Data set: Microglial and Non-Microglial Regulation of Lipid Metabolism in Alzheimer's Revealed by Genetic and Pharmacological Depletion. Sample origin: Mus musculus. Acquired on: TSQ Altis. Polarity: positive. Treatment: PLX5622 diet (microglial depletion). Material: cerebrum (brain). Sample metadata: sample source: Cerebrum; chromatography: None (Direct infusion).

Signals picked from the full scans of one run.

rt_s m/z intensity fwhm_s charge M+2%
345 609.3 1.9e5 22 - -
345 979.0 1.8e5 8 - -
345 936.2 1.8e5 7 - -
345 626.0 1.5e5 14 - -
345 626.7 1.3e5 10 - -
346 954.9 2.0e5 49 - -
346 909.0 1.8e5 14 - -
346 645.0 8.9e4 4 - -
347 935.6 2.2e5 21 - -
347 906.8 2.1e5 34 1 -
347 934.6 2.0e5 42 - -
347 959.1 2.0e5 27 - -
347 964.3 1.8e5 22 - -
347 665.9 1.6e5 2 - -
348 992.7 2.0e5 41 - -
348 942.8 2.0e5 8 - -
348 874.1 1.8e5 6 - -
348 922.2 1.8e5 23 - -
348 939.8 1.7e5 34 - -
348 659.0 1.5e5 16 - -
349 858.9 2.2e5 7 - -
349 865.9 2.1e5 6 - -
349 954.3 2.1e5 27 - -
349 986.5 2.1e5 26 - -
349 894.1 2.1e5 14 - -
349 920.4 2.1e5 33 - -
349 925.1 1.8e5 27 - -
349 932.2 1.7e5 7 - -
349 927.7 2.2e5 33 - -
349 944.5 2.2e5 35 - -
349 988.7 1.9e5 33 - -
349 618.5 1.7e5 23 - -
349 604.9 1.5e5 11 - -
349 602.9 1.2e5 3 - -
350 959.6 2.1e5 41 - -
350 616.9 1.9e5 28 - -
350 916.9 1.7e5 11 - -
350 657.2 1.3e5 5 - -
351 935.0 2.1e5 25 - -
351 977.7 2.0e5 52 - -
351 882.0 2.0e5 6 - -
351 973.0 1.9e5 11 - -
351 620.5 1.5e5 18 - -
351 609.9 1.4e5 15 - -
352 983.6 2.2e5 22 1 -
352 619.4 2.1e5 30 - -
352 952.5 2.1e5 26 - -
352 987.7 2.0e5 10 - -
352 641.1 1.8e5 9 - -
352 633.2 1.8e5 19 - -
352 635.8 1.7e5 20 - -
353 940.1 2.2e5 10 - -
353 904.5 2.1e5 50 - -
353 960.7 2.1e5 47 - -
353 903.2 1.8e5 12 - -
354 974.7 2.2e5 20 - -
354 664.4 1.5e5 9 - -
354 920.1 2.0e5 10 - -
354 852.1 2.0e5 8 - -
354 931.4 1.9e5 8 - -
354 927.2 1.7e5 5 - -
354 666.3 1.5e5 6 - -
355 923.2 2.2e5 8 - -
355 953.3 2.2e5 25 - -
355 891.5 2.1e5 40 - -
355 930.9 2.0e5 46 - -
355 983.1 1.9e5 3 - -
355 614.7 1.1e5 6 - -
356 966.0 2.0e5 10 - -
356 638.4 1.8e5 27 - -
356 939.3 1.8e5 14 - -
356 639.8 1.6e5 12 - -
356 980.7 1.6e5 9 - -
356 626.4 1.5e5 11 - -
357 976.9 2.1e5 305 - -
357 891.0 2.0e5 9 - -
357 656.5 1.6e5 34 - -
358 637.0 2.2e5 18 - -
358 909.9 2.1e5 14 1 -
358 889.8 2.1e5 31 - -
358 949.8 2.1e5 24 - -
358 907.2 2.0e5 9 - -
358 928.3 1.9e5 10 - -
358 641.5 1.9e5 32 - -
358 995.2 1.8e5 38 - -
358 706.1 1.7e5 11 - -
358 612.1 1.1e5 5 - -
358 648.1 2.0e5 6 - -
358 987.0 1.7e5 10 - -
359 982.4 2.2e5 18 - -
359 936.6 2.1e5 25 - -
359 977.3 1.9e5 11 - -
359 893.0 1.9e5 7 - -
359 605.9 1.6e5 15 - -
360 995.8 2.2e5 10 - -
360 646.9 2.1e5 6 - -
360 946.2 2.1e5 17 - -
360 703.0 2.1e5 30 - -
360 988.2 2.1e5 21 - -
360 637.9 1.9e5 49 - -
360 882.2 1.7e5 10 - -
361 939.7 2.2e5 8 1 -
361 968.4 2.0e5 11 - -
361 918.6 1.9e5 17 - -
362 955.8 2.1e5 8 - -
362 666.7 2.1e5 10 - -
362 638.8 1.9e5 30 - -
362 631.0 1.6e5 9 - -
362 626.1 1.2e5 4 - -
362 939.0 2.2e5 6 - -
362 984.6 2.2e5 37 - -
362 875.5 2.1e5 30 - -
362 933.3 2.1e5 22 - -
362 611.5 1.9e5 11 - -
362 665.5 1.8e5 22 - -
363 920.7 2.2e5 34 - -
363 980.5 2.1e5 18 - -
363 927.0 2.1e5 9 - -
363 949.1 2.1e5 9 - -
363 949.5 2.0e5 10 - -
363 640.2 1.7e5 11 - -
363 643.6 1.6e5 7 - -
364 663.6 1.7e5 10 - -
364 928.6 1.7e5 8 - -
364 996.4 1.6e5 6 - -
364 630.2 1.5e5 6 - -
365 989.0 2.2e5 55 - -
365 943.1 2.0e5 9 - -
365 660.4 1.6e5 34 - -
366 924.9 2.1e5 13 - -
366 712.2 2.2e5 9 - -
366 997.4 2.0e5 48 - -
367 678.0 2.1e5 22 - -
367 999.4 2.1e5 19 - -
367 617.8 1.5e5 6 - -
368 605.1 2.0e5 32 - -
368 875.2 1.9e5 6 - -
368 612.6 1.8e5 25 - -
368 662.5 1.8e5 38 - -
368 606.4 1.7e5 12 - -
368 640.9 1.7e5 13 - -
368 642.0 1.4e5 13 - -
369 938.5 2.2e5 42 - -
369 979.7 2.2e5 13 - -
369 934.8 2.1e5 14 - -
369 630.6 2.1e5 7 - -
369 635.5 2.0e5 19 - -
369 627.3 1.9e5 26 - -
369 921.9 1.9e5 10 - -
369 685.5 1.8e5 72 - -
369 650.6 1.8e5 18 - -
369 644.4 1.7e5 49 - -
369 991.3 1.6e5 9 - -
369 626.4 1.5e5 14 - -
369 619.7 1.4e5 7 - -
370 966.7 2.2e5 44 - -
370 663.4 2.2e5 40 - -
370 992.2 2.1e5 33 - -
370 944.8 1.9e5 14 - -
370 628.0 1.6e5 22 - -
370 632.9 1.6e5 5 - -
370 614.4 1.2e5 6 - -
370 676.9 2.2e5 5 - -
370 613.6 1.6e5 14 - -
370 611.8 1.4e5 20 - -
371 942.3 2.2e5 6 - -
371 925.5 2.1e5 20 - -
371 659.0 1.7e5 14 - -
371 968.1 1.7e5 6 - -
371 643.1 1.5e5 16 - -
372 892.0 2.0e5 6 - -
372 668.5 2.0e5 55 - -
372 634.6 2.0e5 16 - -
372 936.0 1.9e5 24 - -
372 624.9 1.6e5 10 - -
372 607.9 1.2e5 28 - -
373 937.0 1.9e5 22 - -
373 892.4 1.9e5 12 - -
373 672.4 1.8e5 8 - -
374 944.2 2.1e5 23 1 -
374 678.5 2.1e5 6 - -
374 950.8 2.1e5 26 - -
374 930.3 2.0e5 21 - -
374 976.8 1.9e5 10 - -
374 617.5 1.8e5 12 - -
374 973.1 1.8e5 34 - -
374 990.1 1.7e5 6 - -
374 618.7 1.6e5 17 - -
374 610.8 1.4e5 25 - -
374 612.2 1.3e5 25 - -
374 613.9 1.3e5 6 - -
374 939.4 2.2e5 42 - -
374 883.2 2.1e5 8 - -
374 988.1 2.0e5 6 - -
374 965.8 2.0e5 40 - -
374 995.4 2.0e5 29 - -
374 613.0 1.9e5 30 - -
374 977.4 1.8e5 7 - -
374 865.0 1.8e5 9 - -
374 664.8 1.7e5 22 - -
